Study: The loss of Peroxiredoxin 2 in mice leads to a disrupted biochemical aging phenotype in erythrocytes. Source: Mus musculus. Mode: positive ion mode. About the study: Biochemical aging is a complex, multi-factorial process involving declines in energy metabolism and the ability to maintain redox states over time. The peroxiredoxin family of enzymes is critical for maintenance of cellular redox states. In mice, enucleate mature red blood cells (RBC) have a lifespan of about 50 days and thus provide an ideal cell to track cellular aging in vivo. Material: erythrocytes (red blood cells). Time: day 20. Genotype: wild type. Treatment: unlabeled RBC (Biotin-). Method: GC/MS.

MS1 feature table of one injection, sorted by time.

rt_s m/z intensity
784 117.0 1.2e5
784 106.1 1.2e5
784 65.1 1.2e5
784 70.1 1.1e5
784 148.2 1.0e5
784 89.9 9.8e4
784 103.1 8.5e4
784 131.1 8.4e4
784 96.1 6.8e4
784 83.1 6.6e4
784 97.0 6.6e4
784 89.1 6.3e4
784 95.2 6.3e4
784 281.2 2.3e5
784 85.0 1.2e5
785 221.3 7.4e4
785 266.6 5.9e4
785 341.1 1.2e5
785 72.0 6.4e4
786 372.2 1.5e5
786 146.2 6.1e4
786 96.1 8.5e4
786 282.2 8.2e4
786 70.2 6.6e4
787 299.2 9.0e4
787 76.5 6.9e4
788 206.5 1.7e5
788 205.1 6.2e4
788 221.3 6.7e4
789 281.9 1.1e5
789 205.5 8.2e4
790 132.8 8.7e4
790 78.1 6.8e4
790 95.1 6.2e4
790 93.2 9.3e4
790 55.2 7.5e4
790 76.1 6.2e4
790 79.0 1.0e5
790 67.1 6.6e4
790 119.2 6.3e4
790 341.9 7.8e4
791 96.0 1.1e5
791 77.0 1.1e5
791 193.2 6.2e4
791 79.1 8.7e4
791 81.2 5.9e4
792 146.4 7.5e4
792 206.0 1.0e5
792 92.8 7.6e4
793 131.2 6.6e4
793 93.1 7.4e4
794 206.6 1.9e5
794 72.1 8.3e4
795 209.1 1.3e5
795 135.3 7.9e4
795 130.9 7.5e4
795 283.2 6.1e4
795 221.2 2.0e5
795 282.2 1.1e5
795 429.1 1.0e5
795 355.1 9.6e4
795 355.3 9.9e4
796 75.5 7.9e4
797 299.2 1.0e5
798 313.5 6.2e4
798 280.7 7.6e4
799 193.2 6.5e4
799 192.8 6.6e4
799 131.2 8.1e4
799 205.2 7.0e4
800 206.5 2.4e5
800 149.0 8.4e4
800 69.0 7.7e4
800 340.9 1.2e5
800 146.0 6.1e4
800 72.0 6.1e4
800 76.8 6.5e4
801 327.0 7.5e4
801 267.1 7.5e4
801 96.1 8.5e4
801 283.1 8.0e4
802 193.1 8.8e4
802 325.1 7.2e4
802 72.3 1.3e5
802 156.1 8.2e4
802 274.1 6.1e4
802 146.7 1.2e5
803 131.1 6.2e4
803 74.1 1.3e5
803 117.1 7.5e4
804 221.2 6.3e4
805 93.1 6.6e4
805 280.6 1.0e5
806 221.1 7.6e4
807 206.0 1.7e5
807 327.1 6.3e4
808 55.0 9.2e4
808 146.2 6.8e4
808 205.3 7.6e4
808 132.1 6.1e4
808 148.1 5.9e4
809 204.4 6.8e4
810 299.2 1.1e5
810 223.2 6.0e4
810 117.2 6.1e4
811 72.3 1.1e5
811 192.4 7.0e4
811 206.2 1.2e5
811 429.3 6.2e4
811 133.0 9.9e4
811 205.6 6.0e4
812 68.9 8.2e4
812 96.1 1.1e5
812 149.2 6.8e4
813 77.0 6.8e4
813 267.1 6.6e4
814 192.2 8.5e4
815 205.2 7.4e4
816 146.6 1.9e5
816 221.2 1.5e5
816 327.1 7.5e4
816 429.2 7.4e4
816 430.1 6.9e4
816 282.1 1.1e5
816 355.0 9.0e4
816 177.0 6.4e4
816 117.0 6.5e4
816 204.3 7.0e4
817 203.2 1.4e5
817 133.3 1.1e5
817 149.0 9.2e4
817 95.2 7.3e4
817 299.4 8.3e4
818 206.2 1.8e5
818 133.0 8.5e4
818 190.7 7.8e4
819 267.1 7.2e4
819 429.2 7.3e4
820 355.2 6.5e4
820 132.3 6.2e4
821 96.9 7.1e4
821 191.6 6.4e4
821 116.5 6.2e4
821 133.2 1.3e5
821 146.7 2.2e5
822 206.6 1.5e5
822 205.3 9.7e4
822 315.1 7.0e4
822 377.3 6.9e4
822 192.5 7.8e4
824 325.1 7.4e4
824 72.1 7.4e4
824 95.6 7.9e4
824 206.2 1.2e5
825 267.1 8.4e4
825 311.3 6.7e4
826 146.4 1.2e5
826 96.8 6.6e4
826 222.3 6.5e4
827 206.5 1.5e5
827 72.4 1.9e5
827 327.0 7.4e4
828 205.5 8.4e4
828 204.8 7.1e4
828 283.1 8.7e4
828 429.1 8.3e4
828 117.0 6.0e4
828 311.4 7.1e4
828 265.1 6.7e4
828 74.2 1.3e5
828 221.2 8.8e4
829 193.0 1.3e5
829 325.0 7.2e4
830 249.0 6.4e4
830 148.0 6.8e4
830 355.2 8.0e4
831 131.1 2.2e5
831 55.1 1.3e5
831 116.1 1.2e5
831 144.2 1.1e5
831 57.1 1.0e5
831 69.1 9.1e4
831 394.5 7.6e4
831 84.1 7.1e4
831 128.3 6.5e4
831 83.3 8.8e4
831 299.2 6.4e4
831 324.9 9.7e4
831 77.0 8.3e4
831 93.1 7.0e4
832 132.4 7.5e4
832 95.0 6.1e4
833 325.2 8.9e4
833 267.1 1.0e5
834 192.4 1.1e5
834 145.4 6.2e4
834 76.6 6.0e4
834 342.1 9.6e4
834 146.2 8.6e4
834 429.2 8.0e4
834 356.2 6.0e4
834 221.2 1.7e5
834 283.1 1.3e5
834 355.0 8.8e4
834 355.3 6.0e4
834 72.3 1.8e5
835 205.4 9.7e4
835 251.1 6.6e4
836 343.1 6.8e4
836 96.1 1.7e5
836 205.7 8.4e4
837 206.2 1.4e5
837 192.4 7.7e4
837 77.0 7.0e4
837 96.8 6.6e4
837 190.7 1.0e5
837 129.0 6.5e4
837 55.1 6.3e4
838 145.3 6.5e4
838 135.1 6.2e4
838 132.1 6.7e4
839 69.1 7.2e4
839 133.1 1.7e5
840 205.8 1.1e5
840 66.0 6.2e4
840 95.2 7.3e4
841 95.9 8.8e4
841 149.1 7.1e4
841 299.1 1.1e5
841 71.9 7.4e4
842 135.2 6.8e4
842 146.4 1.3e5
842 72.2 1.0e5
843 248.9 7.2e4
843 133.9 6.6e4
843 59.2 7.9e4
843 95.6 1.0e5
843 204.3 9.0e4
843 128.7 6.1e4
843 355.3 8.8e4
843 149.2 8.0e4
844 132.3 6.5e4
844 55.1 7.6e4
844 340.1 7.5e4
845 72.0 8.7e4
845 177.1 8.5e4
845 93.2 6.6e4
845 341.0 2.3e5
846 206.2 1.9e5
846 325.1 9.1e4
846 71.4 7.0e4
846 131.2 7.6e4
846 205.5 6.4e4
846 210.1 5.9e4
846 429.2 8.2e4
847 355.2 1.2e5
847 267.1 1.0e5
847 324.9 7.8e4
847 356.1 6.0e4
847 145.4 6.0e4
848 326.7 8.2e4
848 204.3 1.2e5
848 55.1 7.0e4
848 129.0 8.2e4
849 72.4 1.7e5
849 205.6 1.0e5
849 132.3 7.7e4
849 328.1 6.9e4
849 132.8 1.7e5
849 177.0 6.8e4
849 59.2 7.4e4
850 119.0 6.1e4
850 96.7 8.9e4
850 326.2 8.4e4
850 191.4 1.2e5
850 117.1 8.1e4
850 77.0 7.5e4
850 146.7 1.5e5
850 280.5 1.1e5
851 283.6 1.0e5
851 71.9 6.7e4
851 401.0 6.1e4
851 221.2 2.2e5
851 429.2 1.6e5
851 355.3 1.2e5
851 205.3 1.2e5
852 284.1 8.3e4
852 327.1 1.1e5
852 206.3 2.7e5
853 266.7 9.2e4
853 340.4 8.4e4
853 119.1 6.5e4
853 268.1 6.2e4
853 265.4 5.9e4
854 135.1 1.1e5
854 190.3 6.4e4
854 222.3 5.9e4
855 280.3 9.7e4
855 192.2 1.2e5
856 431.2 8.1e4
856 204.9 9.5e4
856 59.1 8.3e4
856 97.0 7.4e4
856 103.1 6.9e4
856 220.6 6.9e4
857 149.1 8.4e4
857 204.5 6.6e4
857 190.8 1.7e5
857 429.1 1.3e5
857 132.4 9.6e4
857 205.4 1.0e5
859 135.2 7.6e4
859 128.9 6.8e4
859 299.2 8.3e4
859 129.3 8.0e4
859 72.0 7.8e4
859 264.6 7.1e4
859 117.0 6.4e4
859 96.9 1.0e5
859 210.3 6.9e4
860 326.0 7.8e4
860 103.1 6.5e4
860 121.0 6.3e4
860 313.5 6.6e4
860 430.2 9.2e4
860 356.2 6.2e4
860 268.2 6.0e4
861 69.1 6.1e4
861 135.1 9.7e4
861 503.3 6.4e4
861 132.3 8.6e4
861 415.1 6.9e4
862 206.4 3.0e5
862 205.5 1.7e5
862 428.9 1.0e5
862 210.1 7.8e4
862 146.4 1.2e5
862 339.4 7.9e4
862 192.2 1.1e5
862 203.5 7.2e4
862 55.3 5.9e4
863 220.8 9.0e4
863 177.2 8.4e4
863 130.9 6.0e4
863 284.2 6.0e4
864 249.1 1.0e5
864 129.0 6.2e4
864 299.1 1.2e5
864 315.3 7.8e4
864 169.1 6.8e4
864 280.4 1.3e5
864 190.3 7.6e4
864 71.7 5.9e4
864 327.0 1.5e5
864 267.1 1.4e5
864 59.1 9.4e4
865 194.6 6.1e4
865 205.2 1.2e5
865 326.1 9.8e4
865 325.2 9.2e4
865 96.2 1.3e5
865 119.0 6.9e4
866 191.1 2.5e5
866 93.1 6.0e4
866 194.0 6.2e4
866 328.0 6.0e4
866 96.9 6.7e4
867 55.1 6.7e4
867 401.1 6.2e4
867 135.1 1.0e5
867 132.6 9.0e4
867 103.1 7.9e4
867 342.4 6.8e4
867 431.2 6.1e4
868 222.2 6.5e4
868 163.1 6.3e4
868 97.2 6.0e4
868 280.0 8.0e4
868 96.6 1.1e5
868 428.7 7.5e4
868 117.1 6.5e4
869 77.0 7.7e4
869 179.1 6.0e4
869 415.1 6.9e4
869 59.1 9.4e4
870 268.1 8.2e4
870 148.4 7.3e4
870 72.2 1.5e5
871 283.1 1.5e5
871 327.2 1.0e5
871 327.0 1.4e5
871 129.1 6.4e4
871 148.1 1.3e5
871 146.2 1.1e5
872 429.1 1.4e5
872 342.9 1.3e5
872 339.8 7.5e4
872 119.0 6.2e4
872 355.1 1.5e5
872 205.7 1.2e5
